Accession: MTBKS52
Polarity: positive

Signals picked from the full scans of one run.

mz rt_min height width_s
677.623 17.25 3.2e1 4
572.476 17.25 3.0e1 7
659.577 17.25 2.9e1 4
729.624 17.25 1.9e1 3
555.409 17.25 1.7e1 5
536.479 17.26 5.4e1 17
678.626 17.26 5.2e1 3
638.611 17.26 5.2e1 13
549.482 17.26 4.3e1 9
589.514 17.26 3.7e1 6
102.133 17.26 3.2e1 25
182.186 17.26 3.2e1 3
854.393 17.26 2.5e1 6
685.602 17.26 2.2e1 7
705.780 17.26 1.7e1 4
633.574 17.27 4.6e1 15
645.555 17.27 4.2e1 5
555.535 17.27 2.3e1 4
734.699 17.27 2.0e1 6
485.325 17.27 1.9e1 6
102.093 17.27 1.8e1 9
685.402 17.27 1.6e1 7
501.844 17.27 1.5e1 5
773.739 17.27 1.3e1 3
524.478 17.28 5.5e1 6
680.642 17.28 3.5e1 3
215.126 17.28 3.3e1 6
955.523 17.28 2.4e1 6
658.583 17.28 4.9e1 7
588.505 17.28 4.2e1 4
598.588 17.28 3.2e1 6
934.445 17.28 2.7e1 6
559.458 17.28 2.6e1 5
494.429 17.28 2.2e1 5
487.342 17.29 3.7e1 15
625.601 17.29 2.8e1 4
401.924 17.29 2.7e1 4
667.649 17.29 2.1e1 4
627.520 17.29 2.0e1 7
500.491 17.29 1.5e1 2
